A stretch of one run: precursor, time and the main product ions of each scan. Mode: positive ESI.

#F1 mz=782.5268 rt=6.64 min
Mz:146.978 h:5
Mz:184.073 h:100
Mz:185.075 h:6
Mz:186.073 h:1
Mz:465.243 h:2
Mz:575.500 h:5
Mz:576.502 h:1
Mz:597.490 h:10
Mz:598.492 h:4
Mz:721.482 h:8
Mz:722.483 h:3
Mz:723.487 h:1
Mz:780.554 h:32

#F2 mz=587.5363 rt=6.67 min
Mz:82.944 h:36
Mz:211.097 h:43
Mz:222.126 h:62
Mz:231.040 h:61
Mz:250.973 h:71
Mz:256.818 h:36
Mz:295.000 h:54
Mz:299.138 h:45
Mz:300.145 h:100
Mz:300.811 h:37
Mz:306.890 h:39
Mz:316.758 h:50
Mz:337.934 h:45
Mz:381.161 h:61
Mz:390.454 h:84
Mz:431.100 h:39
Mz:455.989 h:54
Mz:531.744 h:55
Mz:532.300 h:36
Mz:573.523 h:43
Mz:584.846 h:43
Mz:585.517 h:46

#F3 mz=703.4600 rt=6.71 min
Mz:80.951 h:12
Mz:184.068 h:12
Mz:239.232 h:19
Mz:254.823 h:10
Mz:266.282 h:10
Mz:311.261 h:14
Mz:313.275 h:15
Mz:316.776 h:11
Mz:339.284 h:19
Mz:355.074 h:21
Mz:359.183 h:12
Mz:364.245 h:14
Mz:374.974 h:10
Mz:439.196 h:10
Mz:445.146 h:10
Mz:469.355 h:10
Mz:513.041 h:14
Mz:530.989 h:11
Mz:629.633 h:11
Mz:700.575 h:13
Mz:701.821 h:11
Mz:703.455 h:100

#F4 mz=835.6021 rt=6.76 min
Mz:146.980 h:3
Mz:184.072 h:100
Mz:185.079 h:7
Mz:185.991 h:4
Mz:241.904 h:5
Mz:437.195 h:4
Mz:588.559 h:5
Mz:597.473 h:7
Mz:600.400 h:4
Mz:652.524 h:3
Mz:666.968 h:3
Mz:673.870 h:3
Mz:721.487 h:7
Mz:722.505 h:4
Mz:742.854 h:3
Mz:773.506 h:4
Mz:780.555 h:7
Mz:781.557 h:6
Mz:782.537 h:6
Mz:832.586 h:4
Mz:833.567 h:9
Mz:835.603 h:17

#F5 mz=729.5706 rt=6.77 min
Mz:165.162 h:12
Mz:184.074 h:46
Mz:195.058 h:12
Mz:226.966 h:13
Mz:312.357 h:11
Mz:337.272 h:100
Mz:337.332 h:10
Mz:338.275 h:24
Mz:339.290 h:19
Mz:360.212 h:12
Mz:392.291 h:48
Mz:393.300 h:27
Mz:479.780 h:11
Mz:587.538 h:23
Mz:595.088 h:10
Mz:621.362 h:12
Mz:646.412 h:21
Mz:685.435 h:94
Mz:686.441 h:78
Mz:687.441 h:21
Mz:727.548 h:14
Mz:729.565 h:17

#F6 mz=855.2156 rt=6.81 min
Mz:167.057 h:11
Mz:218.889 h:9
Mz:223.063 h:10
Mz:277.962 h:10
Mz:282.057 h:11
Mz:308.859 h:8
Mz:324.991 h:9
Mz:355.067 h:20
Mz:356.058 h:14
Mz:357.066 h:12
Mz:371.098 h:14
Mz:372.099 h:14
Mz:429.075 h:10
Mz:430.082 h:12
Mz:445.114 h:12
Mz:519.132 h:11
Mz:674.517 h:9
Mz:683.290 h:8
Mz:796.545 h:9
Mz:797.497 h:17
Mz:798.519 h:12
Mz:855.206 h:100

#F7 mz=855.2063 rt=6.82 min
Mz:122.036 h:3
Mz:184.072 h:4
Mz:190.043 h:3
Mz:283.046 h:8
Mz:299.068 h:7
Mz:315.196 h:3
Mz:355.070 h:14
Mz:356.070 h:20
Mz:357.066 h:15
Mz:359.017 h:5
Mz:371.104 h:6
Mz:372.098 h:18
Mz:373.094 h:5
Mz:429.093 h:9
Mz:445.129 h:12
Mz:447.114 h:9
Mz:505.107 h:7
Mz:545.001 h:3
Mz:673.500 h:5
Mz:674.513 h:5
Mz:708.497 h:4
Mz:855.206 h:100

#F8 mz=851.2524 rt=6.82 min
Mz:223.063 h:16
Mz:224.064 h:16
Mz:225.042 h:14
Mz:285.006 h:24
Mz:299.062 h:34
Mz:330.840 h:13
Mz:355.067 h:69
Mz:356.066 h:34
Mz:357.063 h:27
Mz:371.102 h:100
Mz:372.098 h:47
Mz:373.078 h:13
Mz:415.036 h:14
Mz:429.090 h:23
Mz:431.085 h:14
Mz:445.119 h:35
Mz:446.124 h:19
Mz:502.326 h:13
Mz:613.974 h:11
Mz:780.541 h:25
Mz:781.569 h:19
Mz:851.252 h:14

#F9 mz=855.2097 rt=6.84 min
Mz:281.045 h:4
Mz:285.009 h:4
Mz:288.015 h:4
Mz:297.084 h:4
Mz:300.057 h:9
Mz:355.068 h:22
Mz:356.067 h:12
Mz:357.068 h:19
Mz:371.102 h:17
Mz:373.104 h:10
Mz:374.079 h:4
Mz:375.105 h:6
Mz:429.084 h:5
Mz:430.093 h:5
Mz:431.091 h:4
Mz:433.089 h:4
Mz:445.109 h:8
Mz:446.115 h:5
Mz:447.123 h:8
Mz:797.532 h:6
Mz:798.513 h:6
Mz:855.202 h:100

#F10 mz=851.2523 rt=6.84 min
Mz:207.030 h:13
Mz:223.063 h:52
Mz:266.994 h:23
Mz:281.048 h:17
Mz:299.073 h:14
Mz:341.018 h:27
Mz:342.019 h:14
Mz:355.068 h:100
Mz:356.066 h:30
Mz:357.069 h:18
Mz:359.024 h:39
Mz:371.101 h:44
Mz:372.104 h:38
Mz:373.104 h:24
Mz:374.094 h:13
Mz:429.089 h:20
Mz:432.076 h:15
Mz:445.120 h:39
Mz:446.122 h:15
Mz:780.541 h:14
Mz:781.552 h:13
Mz:848.508 h:12

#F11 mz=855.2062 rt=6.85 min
Mz:148.069 h:5
Mz:223.042 h:4
Mz:283.051 h:5
Mz:297.077 h:4
Mz:299.058 h:10
Mz:355.070 h:9
Mz:356.066 h:12
Mz:357.079 h:4
Mz:359.037 h:4
Mz:371.100 h:11
Mz:372.109 h:6
Mz:373.094 h:10
Mz:425.798 h:4
Mz:430.100 h:5
Mz:446.117 h:4
Mz:447.115 h:6
Mz:461.710 h:4
Mz:690.825 h:4
Mz:744.169 h:4
Mz:797.508 h:7
Mz:851.491 h:4
Mz:855.208 h:100

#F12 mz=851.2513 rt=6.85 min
Mz:167.053 h:17
Mz:223.063 h:14
Mz:260.899 h:15
Mz:284.999 h:13
Mz:355.068 h:100
Mz:356.072 h:37
Mz:371.098 h:43
Mz:372.113 h:29
Mz:373.096 h:16
Mz:397.779 h:12
Mz:429.082 h:17
Mz:430.079 h:17
Mz:431.081 h:32
Mz:445.113 h:34
Mz:447.108 h:26
Mz:721.486 h:12
Mz:780.549 h:41
Mz:781.553 h:36
Mz:782.572 h:13
Mz:798.538 h:14
Mz:817.224 h:13
Mz:848.540 h:15

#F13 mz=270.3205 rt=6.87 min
Mz:230.098 h:100
Mz:232.983 h:86
Mz:250.990 h:72
Mz:254.143 h:69

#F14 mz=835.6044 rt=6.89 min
Mz:104.105 h:4
Mz:146.979 h:5
Mz:184.071 h:100
Mz:185.078 h:3
Mz:198.869 h:4
Mz:239.092 h:3
Mz:267.155 h:3
Mz:285.070 h:3
Mz:308.115 h:3
Mz:363.874 h:6
Mz:372.730 h:3
Mz:405.817 h:4
Mz:435.262 h:4
Mz:575.506 h:4
Mz:603.708 h:4
Mz:721.489 h:6
Mz:773.522 h:4
Mz:780.309 h:4
Mz:780.552 h:16
Mz:781.562 h:9
Mz:832.581 h:18
Mz:835.603 h:14

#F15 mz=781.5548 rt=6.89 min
Mz:86.097 h:2
Mz:117.092 h:1
Mz:138.906 h:1
Mz:146.981 h:6
Mz:184.072 h:100
Mz:206.050 h:1
Mz:281.986 h:1
Mz:293.176 h:1
Mz:363.089 h:1
Mz:524.305 h:1
Mz:575.501 h:3
Mz:575.537 h:1
Mz:597.492 h:9
Mz:598.477 h:2
Mz:599.503 h:1
Mz:644.490 h:1
Mz:718.027 h:1
Mz:721.476 h:12
Mz:722.480 h:7
Mz:723.459 h:2
Mz:778.580 h:2
Mz:781.559 h:24

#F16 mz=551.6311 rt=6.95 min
Mz:107.967 h:7
Mz:175.022 h:8
Mz:199.176 h:7
Mz:203.036 h:11
Mz:218.917 h:7
Mz:254.244 h:11
Mz:258.823 h:8
Mz:265.052 h:10
Mz:296.316 h:9
Mz:298.347 h:9
Mz:300.360 h:7
Mz:347.988 h:7
Mz:352.911 h:8
Mz:431.280 h:10
Mz:433.195 h:9
Mz:436.256 h:8
Mz:509.986 h:8
Mz:531.352 h:9
Mz:544.433 h:8
Mz:549.388 h:8
Mz:549.487 h:12
Mz:551.629 h:100

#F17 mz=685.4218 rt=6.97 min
Mz:158.971 h:87
Mz:161.132 h:68
Mz:212.906 h:100
Mz:228.963 h:97
Mz:323.003 h:84
Mz:349.167 h:74
Mz:388.930 h:84
Mz:396.921 h:87
Mz:410.856 h:89
Mz:418.727 h:76
Mz:457.178 h:79
Mz:470.149 h:76
Mz:509.930 h:84
Mz:531.059 h:89
Mz:567.454 h:76
Mz:571.506 h:95
Mz:629.815 h:87
Mz:660.987 h:92
Mz:681.492 h:79
Mz:682.411 h:79
Mz:682.594 h:95
Mz:683.333 h:76

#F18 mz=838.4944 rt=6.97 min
Mz:184.073 h:100
Mz:186.077 h:3
Mz:197.080 h:4
Mz:264.844 h:4
Mz:321.134 h:3
Mz:338.778 h:3
Mz:478.316 h:3
Mz:493.383 h:4
Mz:504.958 h:3
Mz:507.450 h:5
Mz:597.484 h:9
Mz:598.482 h:4
Mz:712.026 h:4
Mz:721.479 h:10
Mz:722.476 h:4
Mz:758.794 h:4
Mz:780.557 h:17
Mz:781.562 h:8
Mz:834.606 h:14
Mz:835.609 h:31
Mz:835.674 h:6
Mz:836.610 h:4

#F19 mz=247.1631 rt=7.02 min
Mz:106.970 h:5
Mz:124.086 h:100
Mz:125.097 h:5
Mz:126.079 h:3
Mz:135.968 h:2
Mz:148.085 h:6
Mz:149.087 h:3
Mz:162.994 h:5
Mz:165.112 h:12
Mz:166.116 h:5
Mz:187.994 h:3
Mz:189.112 h:4
Mz:190.105 h:4
Mz:194.119 h:3
Mz:204.964 h:3
Mz:205.004 h:3
Mz:206.133 h:3
Mz:207.114 h:2
Mz:219.044 h:4
Mz:236.214 h:3
Mz:247.166 h:17

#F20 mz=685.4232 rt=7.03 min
Mz:192.140 h:64
Mz:206.044 h:48
Mz:218.922 h:59
Mz:235.006 h:64
Mz:281.029 h:50
Mz:306.173 h:73
Mz:326.157 h:61
Mz:331.959 h:84
Mz:338.350 h:57
Mz:344.770 h:48
Mz:350.809 h:77
Mz:418.792 h:89
Mz:457.112 h:57
Mz:474.947 h:66
Mz:518.150 h:77
Mz:548.326 h:55
Mz:566.417 h:57
Mz:594.764 h:73
Mz:619.970 h:64
Mz:630.563 h:55
Mz:667.074 h:50
Mz:683.595 h:100

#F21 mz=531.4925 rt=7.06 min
Mz:107.963 h:9
Mz:145.123 h:11
Mz:198.991 h:10
Mz:206.888 h:9
Mz:270.982 h:10
Mz:274.884 h:12
Mz:300.891 h:12
Mz:345.228 h:13
Mz:364.778 h:11
Mz:375.056 h:11
Mz:381.805 h:17
Mz:401.094 h:10
Mz:433.207 h:11
Mz:461.232 h:13
Mz:471.368 h:10
Mz:489.337 h:12
Mz:489.801 h:11
Mz:528.430 h:12
Mz:529.341 h:9
Mz:529.409 h:16
Mz:529.536 h:10
Mz:531.494 h:100

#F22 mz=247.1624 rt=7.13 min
Mz:80.948 h:13
Mz:90.973 h:4
Mz:107.949 h:4
Mz:124.085 h:100
Mz:125.089 h:12
Mz:148.082 h:3
Mz:162.902 h:2
Mz:165.112 h:4
Mz:166.115 h:3
Mz:173.018 h:3
Mz:189.113 h:4
Mz:203.902 h:4
Mz:204.989 h:3
Mz:206.137 h:6
Mz:212.874 h:3
Mz:235.892 h:3
Mz:247.165 h:21

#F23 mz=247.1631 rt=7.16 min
Mz:80.948 h:4
Mz:107.967 h:6
Mz:124.086 h:100
Mz:125.090 h:5
Mz:130.978 h:4
Mz:148.088 h:3
Mz:165.109 h:6
Mz:181.970 h:3
Mz:189.113 h:16
Mz:206.147 h:14
Mz:230.897 h:5

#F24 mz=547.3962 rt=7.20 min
Mz:80.945 h:92
Mz:87.045 h:29
Mz:134.070 h:44
Mz:193.012 h:26
Mz:208.892 h:56
Mz:216.928 h:26
Mz:245.853 h:25
Mz:270.963 h:43
Mz:274.162 h:39
Mz:288.833 h:29
Mz:305.136 h:64
Mz:307.805 h:25
Mz:323.132 h:42
Mz:324.151 h:26
Mz:325.863 h:36
Mz:327.811 h:28
Mz:333.300 h:47
Mz:428.949 h:29
Mz:498.800 h:27
Mz:542.704 h:29
Mz:544.424 h:28
Mz:545.399 h:100

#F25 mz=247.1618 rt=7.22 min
Mz:80.948 h:9
Mz:123.998 h:6
Mz:124.048 h:3
Mz:124.086 h:100
Mz:125.088 h:14
Mz:137.985 h:3
Mz:143.995 h:6
Mz:148.082 h:5
Mz:149.094 h:6
Mz:163.940 h:6
Mz:173.019 h:3
Mz:189.107 h:3
Mz:191.070 h:4
Mz:200.984 h:4
Mz:201.202 h:4
Mz:213.872 h:3
Mz:235.891 h:2
Mz:240.868 h:4
Mz:247.165 h:13

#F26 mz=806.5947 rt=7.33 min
Mz:119.087 h:11
Mz:146.981 h:75
Mz:149.148 h:9
Mz:163.010 h:11
Mz:184.073 h:100
Mz:254.243 h:11
Mz:272.969 h:9
Mz:322.892 h:10
Mz:333.889 h:14
Mz:355.162 h:11
Mz:562.394 h:9
Mz:601.512 h:53
Mz:604.526 h:14
Mz:623.498 h:44
Mz:624.509 h:24
Mz:638.325 h:9
Mz:651.639 h:12
Mz:700.818 h:9
Mz:747.481 h:24
Mz:802.981 h:10
Mz:804.387 h:9
Mz:804.553 h:18

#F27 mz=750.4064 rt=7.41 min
Mz:93.069 h:6
Mz:204.933 h:4
Mz:218.918 h:4
Mz:226.994 h:4
Mz:254.089 h:5
Mz:270.096 h:4
Mz:317.030 h:4
Mz:344.777 h:4
Mz:412.854 h:4
Mz:472.179 h:4
Mz:473.146 h:6
Mz:653.311 h:7
Mz:654.336 h:6
Mz:693.355 h:12
Mz:694.343 h:8
Mz:695.356 h:13
Mz:707.490 h:5
Mz:709.381 h:100
Mz:710.388 h:43
Mz:711.380 h:55
Mz:712.378 h:13
Mz:747.573 h:9

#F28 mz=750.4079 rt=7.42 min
Mz:120.965 h:5
Mz:168.961 h:4
Mz:184.070 h:19
Mz:200.870 h:6
Mz:284.965 h:4
Mz:331.143 h:11
Mz:331.912 h:5
Mz:333.062 h:7
Mz:352.895 h:5
Mz:471.159 h:8
Mz:519.311 h:6
Mz:653.309 h:5
Mz:693.358 h:15
Mz:695.396 h:4
Mz:696.357 h:9
Mz:709.283 h:9
Mz:709.379 h:100
Mz:710.379 h:52
Mz:711.380 h:69
Mz:712.393 h:26
Mz:713.374 h:5
Mz:714.393 h:5

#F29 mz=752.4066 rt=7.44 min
Mz:120.963 h:5
Mz:164.005 h:7
Mz:173.129 h:4
Mz:184.071 h:100
Mz:219.263 h:4
Mz:447.146 h:5
Mz:471.144 h:5
Mz:472.146 h:8
Mz:473.155 h:5
Mz:632.430 h:4
Mz:637.289 h:7
Mz:654.330 h:4
Mz:693.347 h:17
Mz:694.340 h:11
Mz:695.365 h:5
Mz:708.574 h:4
Mz:709.380 h:84
Mz:710.382 h:54
Mz:711.379 h:52
Mz:712.386 h:24
Mz:713.380 h:7
Mz:750.540 h:13

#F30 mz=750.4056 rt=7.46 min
Mz:158.957 h:5
Mz:184.070 h:6
Mz:218.918 h:10
Mz:219.091 h:8
Mz:226.950 h:5
Mz:315.056 h:8
Mz:317.066 h:6
Mz:331.147 h:11
Mz:471.146 h:6
Mz:631.423 h:7
Mz:637.293 h:5
Mz:653.317 h:7
Mz:654.305 h:5
Mz:655.336 h:6
Mz:693.348 h:17
Mz:694.347 h:11
Mz:695.354 h:14
Mz:696.348 h:6
Mz:709.380 h:100
Mz:710.390 h:44
Mz:711.384 h:57
Mz:712.381 h:31

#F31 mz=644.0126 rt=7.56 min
Mz:141.066 h:11
Mz:143.119 h:9
Mz:181.827 h:9
Mz:188.919 h:11
Mz:268.795 h:6
Mz:274.946 h:10
Mz:301.884 h:7
Mz:364.027 h:7
Mz:385.192 h:9
Mz:448.185 h:7
Mz:471.716 h:7
Mz:473.958 h:10
Mz:522.650 h:8
Mz:538.273 h:7
Mz:547.221 h:7
Mz:549.718 h:13
Mz:558.028 h:8
Mz:581.668 h:7
Mz:629.336 h:9
Mz:630.949 h:10
Mz:631.250 h:20
Mz:644.012 h:100

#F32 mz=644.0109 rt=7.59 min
Mz:109.063 h:8
Mz:214.912 h:5
Mz:232.922 h:7
Mz:264.877 h:6
Mz:274.808 h:6
Mz:278.903 h:7
Mz:282.737 h:5
Mz:298.811 h:6
Mz:318.790 h:13
Mz:467.259 h:9
Mz:495.946 h:7
Mz:503.353 h:7
Mz:517.243 h:7
Mz:527.223 h:6
Mz:540.204 h:8
Mz:554.979 h:8
Mz:561.140 h:7
Mz:574.854 h:8
Mz:581.191 h:6
Mz:581.706 h:7
Mz:633.792 h:11
Mz:644.011 h:100

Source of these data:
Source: Homo sapiens
MS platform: maXis
Preparation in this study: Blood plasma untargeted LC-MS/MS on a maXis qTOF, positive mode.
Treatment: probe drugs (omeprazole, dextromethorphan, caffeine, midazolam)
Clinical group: after antibiotics
Material: blood plasma
Time: 060 min after dosing
Method: LC-MS/MS positive mode maXis
Project: INN - Drug Metabolism Blood
